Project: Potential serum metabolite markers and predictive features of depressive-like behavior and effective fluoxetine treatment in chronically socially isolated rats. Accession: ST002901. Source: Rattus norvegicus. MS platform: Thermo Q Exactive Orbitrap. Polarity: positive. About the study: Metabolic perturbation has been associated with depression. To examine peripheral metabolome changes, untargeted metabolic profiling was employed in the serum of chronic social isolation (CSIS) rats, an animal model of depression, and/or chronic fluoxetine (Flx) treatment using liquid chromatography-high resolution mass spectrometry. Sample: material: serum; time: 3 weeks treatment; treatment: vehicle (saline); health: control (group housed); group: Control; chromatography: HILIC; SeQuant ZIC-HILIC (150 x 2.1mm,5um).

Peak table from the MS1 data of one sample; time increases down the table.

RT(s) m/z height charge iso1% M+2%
293 137.0455 4.5e5 - - -
293 191.0810 2.1e5 - - -
293 200.2004 1.1e5 - - -
293 798.4669 9.6e4 1 38 -
293 125.1071 7.2e4 - - -
293 372.3460 7.1e4 - - -
293 308.1165 5.7e4 - - -
293 252.1950 4.7e4 - - -
293 370.3305 4.7e4 - - -
293 199.1436 4.1e4 - - -
293 122.0598 3.5e4 - - -
293 296.1150 3.3e4 - - -
293 257.9797 3.1e4 - - -
293 159.1237 2.8e4 - - -
296 136.0616 1.3e6 1 5 -
296 280.1535 6.3e4 - - -
299 74.0964 3.1e5 - - -
299 209.0665 1.2e5 - - -
299 346.2577 5.4e4 - - -
299 183.0914 2.3e4 - - -
303 334.2942 8.9e5 1 17 -
303 219.1739 7.9e5 1 14 -
303 177.0391 5.4e5 1 6 -
303 84.0572 5.3e5 - - -
303 194.0656 5.1e5 1 7 -
303 325.0844 4.5e5 1 12 -
303 225.1228 2.7e5 1 13 -
303 162.0546 2.3e5 1 11 -
303 291.0485 1.7e5 - - -
303 423.2735 1.2e5 2 41 -
303 129.0180 1.2e5 - - -
303 340.2504 1.1e5 - - -
303 585.2696 1.1e5 1 27 -
303 243.1334 1.0e5 - - -
303 199.0209 8.3e4 - - -
303 347.0662 7.4e4 - - -
303 572.3421 5.9e4 - - -
303 564.0633 5.3e4 - - -
303 458.2007 5.3e4 - - -
303 301.1385 4.5e4 - - -
303 141.0181 4.5e4 - - -
303 260.2215 4.5e4 - - -
303 233.0739 4.4e4 - - -
303 265.1099 3.9e4 - - -
303 113.0231 3.5e4 - - -
303 296.0036 3.4e4 - - -
303 234.0785 2.0e4 - - -
306 146.9801 1.4e6 - - -
306 104.1068 9.8e5 - - -
306 88.0391 5.7e5 - - -
306 204.1379 4.5e5 1 12 -
306 130.0860 3.8e5 1 9 -
306 283.1103 2.3e5 - - -
306 156.1381 1.3e5 - - -
306 235.0893 1.2e5 - - -
306 250.0374 5.2e4 - - -
306 149.1071 4.2e4 - - -
306 240.1951 4.0e4 - - -
306 95.0126 3.6e4 - - -
306 332.2786 3.4e4 - - -
306 278.2107 2.9e4 - - -
306 150.0911 2.9e4 - - -
306 111.0074 2.8e4 - - -
306 274.0220 2.7e4 - - -
306 144.9760 2.2e4 - - -
306 142.0860 2.1e4 - - -
309 174.1849 5.3e5 - - -
309 231.0970 1.2e5 - - -
309 450.3777 9.2e4 - - -
309 288.2525 8.9e4 1 26 -
309 216.1954 5.8e4 - - -
309 537.1334 5.8e4 - - -
309 252.1717 4.7e4 - - -
309 412.1620 3.6e4 - - -
309 324.0740 2.6e4 - - -
309 143.0813 2.5e4 - - -
309 211.1074 2.1e4 - - -
313 130.0497 1.6e6 1 6 -
313 211.0685 9.4e5 1 9 -
313 229.1178 7.0e5 1 9 -
313 247.1282 4.0e5 1 12 -
313 171.0761 3.5e5 1 5 -
313 172.0601 2.6e5 1 7 -
313 129.0656 2.2e5 - - -
313 350.2892 2.1e5 - - -
313 214.1797 1.9e5 - - -
313 267.0967 1.9e5 - - -
313 269.1101 1.6e5 - - -
313 120.0442 1.5e5 - - -
313 247.0918 1.4e5 - - -
313 187.1074 7.4e4 - - -
313 345.2527 6.5e4 - - -
313 115.0500 6.1e4 - - -
313 269.0737 4.7e4 - - -
313 227.0424 4.7e4 - - -
313 186.1485 4.0e4 - - -
313 147.0761 3.8e4 - - -
313 338.3409 3.5e4 - - -
313 278.0936 3.3e4 - - -
313 202.1433 3.0e4 - - -
313 169.0968 2.4e4 - - -
313 414.1301 2.3e4 - - -
313 210.0571 2.2e4 - - -
313 108.0806 2.2e4 - - -
313 154.0453 2.1e4 - - -
316 377.1445 8.8e5 1 16 3
316 168.0652 3.8e5 - - -
316 150.0547 3.6e5 1 9 -
316 137.1071 3.3e5 1 8 -
316 206.0841 3.0e5 - - -
316 253.1175 2.2e5 - - -
316 395.1439 1.8e5 1 20 -
316 138.0911 1.6e5 - - -
316 314.2681 1.1e5 - - -
316 560.4295 9.7e4 1 39 -
316 318.2267 9.0e4 - - -
316 271.1281 8.9e4 - - -
316 210.0911 8.5e4 - - -
316 294.1690 8.5e4 - - -
316 286.2368 7.5e4 - - -
316 219.1123 4.6e4 - - -
316 640.3733 4.5e4 - - -
316 132.0112 4.2e4 - - -
316 182.0808 3.9e4 - - -
316 267.1711 3.8e4 - - -
316 220.0999 3.0e4 - - -
316 188.1278 3.0e4 - - -
316 294.2266 2.9e4 - - -
316 238.1114 2.7e4 - - -
316 170.0809 2.7e4 - - -
316 85.0395 2.6e4 - - -
316 114.1276 2.6e4 - - -
316 125.0707 2.6e4 - - -
316 123.0803 2.5e4 - - -
316 144.9878 2.3e4 - - -
316 420.3308 2.1e4 - - -
316 166.0494 2.1e4 - - -
319 124.1119 3.3e5 - - -
319 246.2057 1.2e5 - - -
319 399.1260 5.9e4 - - -
319 152.0702 4.0e4 - - -
319 292.1900 3.9e4 - - -
319 130.0609 3.8e4 - - -
319 156.0653 3.5e4 - - -
319 71.0603 2.9e4 - - -
319 558.3255 2.1e4 - - -
323 538.4819 8.6e4 - - -
323 216.2317 7.9e4 - - -
323 131.0159 4.2e4 - - -
326 183.0683 4.7e5 1 7 -
326 234.2058 4.4e5 1 10 -
326 512.4664 3.7e5 1 32 -
326 341.2790 3.4e5 1 18 -
326 158.1173 1.2e5 - - -
326 254.1105 1.1e5 - - -
326 378.3204 1.1e5 1 29 -
326 582.2897 1.0e5 1 27 -
326 196.1692 9.7e4 - - -
326 165.0577 4.9e4 - - -
326 160.1329 4.9e4 - - -
326 230.0453 4.0e4 - - -
326 230.0114 3.9e4 - - -
326 207.0875 2.8e4 - - -
330 232.1286 1.1e6 1 10 -
330 215.1022 3.5e5 - - -
330 281.1059 3.0e5 1 12 -
330 317.9703 1.7e5 - - -
330 208.0637 1.6e5 - - -
330 510.4505 1.5e5 1 35 -
330 315.9726 1.4e5 - - -
330 394.1698 1.3e5 - - -
330 128.0703 1.3e5 - - -
330 127.0863 1.1e5 - - -
330 267.0580 1.0e5 - - -
330 258.2058 5.9e4 - - -
330 142.1225 5.0e4 - - -
330 162.0757 4.7e4 - - -
330 223.1435 4.3e4 - - -
330 319.9676 4.2e4 - - -
330 293.1122 4.1e4 - - -
330 197.0918 3.4e4 - - -
330 306.0998 3.2e4 - - -
330 191.0448 3.1e4 - - -
330 476.1865 3.0e4 - - -
330 139.0863 2.8e4 - - -
330 207.1124 2.5e4 - - -
330 177.0655 2.0e4 - - -
333 146.9800 1.3e6 - - -
333 113.0343 1.0e6 - - -
333 245.0761 5.7e5 1 10 -
333 84.0572 4.9e5 - - -
333 180.0651 3.5e5 1 9 -
333 329.1268 3.0e5 1 12 -
333 225.0058 2.5e5 - - -
333 145.0493 2.0e5 - - -
333 242.0321 1.9e5 - - -
333 173.0917 1.5e5 - - -
333 146.0921 1.1e5 - - -
333 484.4352 8.8e4 - - -
333 550.3911 5.2e4 - - -
